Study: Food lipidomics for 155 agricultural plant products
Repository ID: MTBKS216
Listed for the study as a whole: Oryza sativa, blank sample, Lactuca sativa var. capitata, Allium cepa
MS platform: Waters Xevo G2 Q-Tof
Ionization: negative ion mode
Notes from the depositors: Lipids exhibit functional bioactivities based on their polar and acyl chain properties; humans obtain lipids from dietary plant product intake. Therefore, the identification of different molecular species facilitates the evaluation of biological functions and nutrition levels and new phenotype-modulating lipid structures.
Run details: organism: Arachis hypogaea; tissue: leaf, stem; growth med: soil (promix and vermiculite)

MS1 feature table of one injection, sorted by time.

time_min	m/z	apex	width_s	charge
0.82	199.8061	3.8e2	5	-
0.82	134.8662	3.4e2	3	-
0.82	189.8572	2.8e2	2	-
0.82	120.0553	2.0e2	2	-
0.83	210.9461	3.2e2	4	-
0.83	322.7212	2.5e2	2	-
0.83	144.8819	3.3e2	3	-
0.83	178.9781	2.4e2	3	-
0.84	109.0392	5.1e2	3	-
0.84	187.8613	3.0e2	3	-
0.85	169.8769	2.6e2	2	-
0.85	299.8700	2.3e2	3	-
0.85	199.8109	2.5e2	2	-
0.86	312.2209	5.3e2	2	-
0.86	320.7162	4.9e2	6	-
0.86	322.7132	6.2e2	4	-
0.87	125.8724	4.9e2	1	-
0.88	210.9516	5.9e2	3	-
0.88	259.8204	2.3e2	3	-
0.88	220.8466	2.3e2	3	-
0.88	311.2207	6.6e2	2	-
0.88	305.9364	3.0e2	2	-
0.88	158.9734	3.3e2	2	-
0.89	322.7192	3.9e2	3	-
0.89	195.8131	6.6e2	2	-
0.89	158.9772	4.1e2	4	-
0.90	303.9411	3.7e2	3	-
0.90	101.9389	2.5e2	2	-
0.91	187.8571	4.7e2	2	-
0.91	255.8246	4.5e2	2	-
0.91	178.9773	3.1e2	5	-
0.91	127.8708	3.9e2	2	-
0.91	162.8383	5.4e2	1	-
0.91	263.8925	3.5e2	3	-
0.92	311.2239	8.9e2	2	-
0.92	303.9380	2.6e2	2	-
0.93	341.9073	2.8e2	2	-
0.93	261.8943	6.0e2	3	-
0.94	320.7197	3.9e2	3	-
0.94	164.8384	3.3e2	3	-
0.95	109.0396	8.0e2	4	-
0.95	148.0522	2.2e2	3	-
0.96	195.8119	6.6e2	5	-
0.96	199.8055	5.4e2	6	-
0.96	257.8169	4.3e2	3	-
0.96	169.8760	3.8e2	2	-
0.96	187.8619	3.5e2	6	-
0.96	263.8889	2.7e2	3	-
0.97	265.1513	4.5e2	2	-
0.97	321.1132	2.7e2	2	-
0.97	162.8397	6.3e2	6	-
0.97	121.0385	4.3e2	2	-
0.97	148.0482	2.3e2	3	-
0.98	261.8920	6.2e2	3	-
0.98	125.8685	4.1e2	2	-
0.98	134.8686	4.4e2	1	-
0.98	197.8063	9.5e2	4	-
0.98	184.9511	3.0e2	2	-
0.99	160.8416	6.4e2	6	-
0.99	207.8337	2.2e2	3	-
0.99	141.8693	2.6e2	2	-
1.00	142.8802	3.5e2	1	-
1.00	109.0402	5.9e2	4	-
1.00	127.8716	2.2e2	3	-
1.00	120.0577	2.1e2	2	-
1.01	136.0515	6.3e2	1	-
1.01	223.8406	3.2e2	3	-
1.01	331.1851	4.4e2	1	-
1.01	324.7175	3.2e2	2	-
1.02	145.9282	2.2e2	3	-
1.02	189.8591	2.5e2	2	-
1.03	320.7147	3.3e2	2	-
1.03	107.0234	2.7e2	2	-
1.04	162.8349	9.5e2	2	-
1.04	320.7178	4.2e2	3	-
1.04	144.8799	3.5e2	4	-
1.04	178.9803	3.5e2	2	-
1.05	331.1938	4.8e2	2	-
1.05	297.8667	3.2e2	2	-
1.05	257.8241	5.9e2	5	-
1.05	210.9517	4.8e2	2	-
1.05	125.8733	3.6e2	4	-
1.05	148.0519	2.4e2	4	-
1.06	195.8122	6.8e2	2	-
1.06	341.0503	3.9e2	2	-
1.06	309.2078	2.3e2	2	-
1.06	134.8622	6.5e2	2	-
1.06	199.8023	3.5e2	1	-
1.06	187.8596	2.9e2	3	-
1.06	141.8678	2.8e2	2	-
1.08	299.8650	2.7e2	3	-
1.08	180.8392	9.2e2	17	-
1.09	255.8228	5.8e2	1	-
1.09	303.9391	5.2e2	4	-
1.09	144.0550	2.9e2	3	-
1.09	261.8902	8.8e2	2	-
1.09	162.8396	5.0e2	2	-
1.09	259.8132	2.5e2	7	-
1.10	210.9599	2.8e2	2	-
1.11	107.0226	2.0e2	4	-
1.11	322.7168	4.6e2	7	-
1.11	122.8944	2.9e2	1	-
1.12	399.9284	2.7e2	3	-
1.12	324.7193	2.7e2	2	-
1.12	144.8854	2.3e2	2	-
1.12	210.9479	3.7e2	1	-
1.12	189.8582	2.5e2	4	-
1.12	303.1987	4.8e2	2	-
1.12	339.9153	2.8e2	2	-
1.14	223.8373	3.2e2	2	-
1.14	182.8360	3.2e2	2	-
1.14	261.8934	5.7e2	3	-
1.14	257.8175	4.6e2	3	-
1.14	263.8940	3.8e2	3	-
1.14	134.8666	2.0e2	3	-
1.15	341.0498	2.4e2	6	-
1.16	297.8631	3.6e2	2	-
1.16	318.7213	2.9e2	2	-
1.16	206.9752	2.4e2	2	-
1.16	158.9756	7.1e2	2	-
1.16	199.8044	5.1e2	11	-
1.16	322.7163	4.4e2	2	-
1.16	277.1853	3.1e2	1	-
1.16	144.9220	2.2e2	3	-
1.17	418.0768	5.6e2	3	-
1.17	144.8818	2.6e2	3	-
1.17	187.8596	2.6e2	8	-
1.18	299.8674	2.4e2	1	-
1.18	121.0417	3.8e2	1	-
1.19	100.9329	9.1e2	3	-
1.19	322.7111	5.7e2	2	-
1.19	141.8652	3.6e2	1	-
1.20	303.9409	3.3e2	3	-
1.20	263.8881	3.4e2	3	-
1.20	252.9985	2.4e2	2	-
1.20	109.0394	7.6e2	2	-
1.20	291.1944	4.9e2	2	-
1.21	210.9490	4.5e2	3	-
1.21	320.7160	7.6e2	7	-
1.21	721.3703	7.4e2	2	-
1.21	257.8208	6.0e2	4	-
1.22	255.8199	4.1e2	3	-
1.23	324.7137	2.8e2	2	-
1.23	401.9139	2.7e2	2	-
1.23	195.8087	9.2e2	4	-
1.23	294.2125	8.2e2	1	-
1.24	107.0253	2.8e2	2	-
1.24	130.0404	2.2e2	3	-
1.25	291.2005	8.1e2	2	-
1.25	311.1685	5.1e2	3	-
1.25	160.8381	4.4e2	1	-
1.25	738.3537	2.8e2	2	-
1.26	341.0489	2.9e2	3	-
1.27	144.8785	3.9e2	2	-
1.27	257.8192	6.8e2	2	-
1.27	206.9739	2.8e2	2	-
1.28	142.8815	4.8e2	2	-
1.28	259.8170	3.3e2	3	-
1.28	722.3681	4.2e2	2	-
1.28	158.9733	3.9e2	2	-
1.29	195.8095	5.4e2	2	-
1.30	162.8380	4.8e2	5	-
1.30	324.7129	4.0e2	3	-
1.30	189.8603	3.2e2	2	-
1.30	339.9088	2.1e2	4	-
1.31	263.8861	7.5e2	3	-
1.31	320.7168	5.0e2	4	-
1.31	182.9527	2.0e2	2	-
1.32	210.9520	3.7e2	5	-
1.32	195.8130	7.4e2	4	-
1.32	187.8596	2.8e2	6	-
1.32	201.8004	2.5e2	2	-
1.32	144.9238	2.1e2	4	-
1.33	199.8048	5.2e2	4	-
1.33	299.8652	2.2e2	3	-
1.33	127.8696	4.1e2	1	-
1.34	158.9772	6.2e2	2	-
1.34	259.8146	2.5e2	3	-
1.34	305.9328	2.0e2	1	-
1.34	180.8427	7.1e2	1	-
1.34	181.8413	2.4e2	2	-
1.35	197.8085	8.4e2	4	-
1.35	257.8176	5.4e2	4	-
1.35	322.7142	3.8e2	4	-
1.35	106.0425	2.2e2	2	-
1.35	255.8246	7.0e2	4	-
1.35	320.7131	5.4e2	2	-
1.36	125.8727	2.5e2	5	-
1.36	261.8956	4.3e2	5	-
1.37	107.0273	3.1e2	4	-
1.37	474.2563	2.2e2	5	-
1.37	125.8764	2.1e2	3	-
1.37	474.2662	2.4e2	2	-
1.38	303.9416	2.0e2	2	-
1.38	199.8072	4.6e2	3	-
1.39	158.9783	4.6e2	3	-
1.39	210.9475	2.5e2	2	-
1.40	255.8202	6.6e2	3	-
1.40	299.2021	2.8e2	3	-
1.41	320.7105	4.6e2	2	-
1.41	220.8448	2.8e2	2	-
1.42	121.0371	3.6e2	2	-
1.43	259.8187	2.0e2	4	-
1.44	178.9787	3.9e2	2	-
1.44	144.8809	3.4e2	2	-
1.44	160.8443	3.2e2	3	-
1.44	322.7177	3.8e2	2	-
1.44	296.2349	3.2e2	1	-
1.44	305.9363	2.5e2	2	-
1.45	507.2936	9.2e2	5	-
1.45	199.8036	5.2e2	5	-
1.45	293.1795	3.3e2	2	-
1.45	162.8380	3.7e2	3	-
1.46	160.8378	6.9e2	1	-
1.46	121.0413	2.4e2	2	-
1.46	109.0400	7.6e2	4	-
1.46	508.2915	3.4e2	3	-
1.47	297.8746	2.7e2	5	-
1.47	119.0230	2.6e2	5	-
1.47	178.9770	3.1e2	4	-
1.47	116.9278	2.4e2	3	-
1.48	293.2110	9.3e2	3	-
1.48	257.8172	6.7e2	7	-
1.48	674.1429	3.5e2	3	-
1.48	107.0230	2.1e2	2	-
1.49	514.3181	6.3e2	2	-
1.49	296.2354	6.0e2	2	-
1.49	206.9720	3.2e2	2	-
1.49	515.3080	3.0e2	4	-
1.49	257.8210	8.3e2	5	-
1.49	320.7156	7.2e2	4	-
1.49	263.8894	5.6e2	3	-
1.49	671.4712	5.2e2	3	-
1.49	125.8708	2.9e2	3	-
1.49	341.0501	2.2e2	4	-
1.50	638.1757	7.1e2	4	-
1.50	676.1414	5.3e2	3	-
1.51	640.1766	3.9e2	6	-
1.52	195.8111	7.7e2	14	-
1.52	158.9771	6.7e2	3	-
1.52	551.2727	5.4e2	6	-
1.53	277.2145	8.0e2	5	-
1.53	325.1823	7.6e2	4	-
1.53	119.0280	5.5e2	2	-
1.53	261.8885	4.3e2	6	-
1.53	144.8849	2.6e2	3	-
1.54	263.8866	4.8e2	4	-
1.55	134.0384	2.5e2	3	-
1.55	101.9333	2.3e2	4	-
1.55	116.9280	2.3e2	4	-
1.55	259.8136	2.1e2	7	-
1.56	322.7127	5.9e2	7	-
1.56	297.8678	4.9e2	2	-
1.56	142.8813	3.7e2	4	-
1.56	174.9577	2.1e2	3	-
1.57	339.9151	5.1e2	2	-
1.57	109.0410	6.0e2	4	-
1.57	122.0366	2.5e2	3	-
1.58	199.8059	5.0e2	5	-
1.58	341.0459	3.0e2	2	-
1.58	210.9496	2.8e2	8	-
1.58	160.8438	4.4e2	5	-
1.58	483.2695	3.2e2	1	-
1.59	125.8730	3.8e2	2	-
1.59	341.9148	2.2e2	1	-
1.59	121.0402	2.1e2	3	-
1.59	564.3311	6.7e2	3	-
1.59	138.0197	2.3e2	3	-
1.60	207.8371	3.9e2	2	-
1.60	199.8027	6.3e2	4	-
1.60	299.1963	2.4e2	2	-
1.61	145.0447	2.1e2	3	-
1.62	134.8966	5.8e2	1	-
1.62	476.2826	9.0e2	3	-
1.62	666.0620	3.2e2	2	-
1.63	107.0245	2.7e2	5	-
1.63	197.8078	7.9e2	4	-
1.63	158.9742	5.1e2	10	-
1.63	320.7140	4.9e2	5	-
1.63	121.0438	2.9e2	2	-
1.63	162.8401	2.4e2	2	-
1.64	109.0399	9.0e2	3	-
1.64	148.0512	3.3e2	2	-
1.65	136.0512	3.0e2	2	-
1.66	144.8793	3.1e2	2	-
1.66	339.9178	2.7e2	4	-
1.66	305.9405	3.2e2	4	-
1.66	223.8453	2.6e2	2	-
1.66	162.8345	2.2e2	2	-
1.67	160.8395	6.5e2	2	-
1.68	210.9477	2.8e2	4	-
1.69	134.0361	3.5e2	2	-
1.69	206.9689	2.8e2	2	-
1.69	130.0405	4.9e2	2	-
1.69	199.7992	4.2e2	2	-
1.69	225.7962	2.8e2	2	-
1.70	255.8215	9.4e2	4	-
1.70	164.8321	3.2e2	3	-
1.70	299.2017	2.9e2	4	-
1.71	180.8402	7.8e2	3	-
1.71	322.7176	5.1e2	3	-
1.71	305.9335	2.5e2	2	-
1.71	261.8940	7.6e2	3	-
1.71	162.8395	3.0e2	2	-
1.71	263.8960	2.8e2	2	-
1.71	564.3353	9.1e2	2	1
1.71	257.8210	6.4e2	5	-
1.71	142.8821	5.1e2	1	-
1.71	160.8404	3.5e2	3	-
1.71	318.7248	2.1e2	2	-
1.72	261.7722	6.2e2	1	-
1.72	477.2863	4.3e2	1	-
1.72	320.7143	5.5e2	9	-
1.73	671.4649	5.2e2	1	-
1.73	263.8888	5.2e2	5	-
1.74	297.8653	4.2e2	3	-
1.74	144.9264	4.1e2	2	-
1.74	162.8358	3.6e2	2	-
1.75	261.8975	8.1e2	1	-
1.75	125.8759	4.6e2	1	-
1.75	101.9328	2.9e2	3	-
1.75	259.8185	2.7e2	3	-
1.75	162.8411	3.6e2	2	-
1.76	210.9477	2.3e2	3	-
1.76	187.8643	3.2e2	6	-
1.77	160.8433	4.3e2	1	-
1.77	305.9347	3.3e2	1	-
1.77	142.8841	2.9e2	3	-
1.77	339.2010	6.6e2	4	-
1.77	144.9246	3.2e2	6	-
1.78	180.8399	7.9e2	9	-
1.78	324.7149	7.2e2	3	-
1.79	223.8368	6.8e2	2	-
1.79	646.1240	3.3e2	3	-
1.79	252.9949	2.5e2	5	-
1.80	433.2590	6.1e2	4	1
1.81	515.3272	3.3e2	4	-
1.81	303.9422	3.0e2	6	-
1.81	611.3251	2.7e2	3	-
1.81	578.3164	2.2e2	5	-
1.81	597.3150	7.2e2	4	-
1.81	585.2023	3.3e2	3	-
1.81	116.9291	2.4e2	3	-
1.82	551.3076	4.6e2	5	-
1.82	299.2013	3.0e2	6	-
1.83	322.7153	4.1e2	6	-
1.84	255.8221	7.0e2	6	-
1.84	263.8859	4.6e2	3	-
1.84	322.7086	2.5e2	4	-
1.84	191.0217	2.4e2	3	-
1.84	106.0413	2.1e2	3	-
1.85	223.8446	2.3e2	3	-
1.85	115.9212	2.2e2	2	-
1.86	671.4535	3.7e2	1	-
1.86	101.9344	3.0e2	2	-
1.87	109.0434	5.2e2	5	-
1.87	297.8669	4.1e2	3	-
1.87	144.8809	3.7e2	5	-
1.87	253.0011	3.1e2	1	-
1.87	613.2246	2.7e2	2	-
1.87	223.8400	2.5e2	2	-
1.87	142.8832	2.5e2	2	-
1.87	121.0384	2.1e2	1	-
1.88	257.8185	7.1e2	2	-
1.88	119.0265	3.9e2	2	-
1.89	299.8688	4.3e2	4	-
1.89	158.9776	6.7e2	5	-
1.89	767.4235	3.9e2	6	-
1.89	222.8294	3.3e2	3	-
1.90	541.3318	5.1e2	1	-
1.90	160.8434	3.9e2	3	-
1.90	107.0241	3.7e2	3	-
1.90	182.8338	3.3e2	2	-
1.90	216.8770	2.4e2	2	-
1.90	322.7135	4.8e2	3	-
1.91	683.4059	2.3e2	2	-
1.91	320.7189	5.3e2	4	-
1.91	261.8958	5.2e2	4	-
1.91	695.4650	3.2e2	2	-
1.93	101.9376	3.4e2	2	-
1.93	263.8824	3.7e2	2	-
1.93	299.8620	3.4e2	3	-
1.93	106.0431	2.6e2	3	-
1.93	222.8368	2.3e2	2	-
1.94	453.2810	6.0e2	3	-
1.95	101.9339	2.4e2	1	-
1.95	721.4141	2.6e2	2	-
1.95	130.0412	2.2e2	3	-
1.96	109.0396	8.4e2	3	-
1.96	191.0189	3.8e2	2	-
1.96	887.4819	4.8e2	2	-
1.96	939.3931	2.1e2	2	-
1.97	767.4283	4.5e2	4	-
1.97	974.3759	3.0e2	3	-
1.98	512.0963	6.3e2	4	-
1.98	721.4284	4.6e2	2	-
1.98	187.8633	3.7e2	1	-
1.98	784.4119	5.5e2	2	-
1.98	757.3897	2.4e2	3	-
1.99	223.8423	3.8e2	4	-
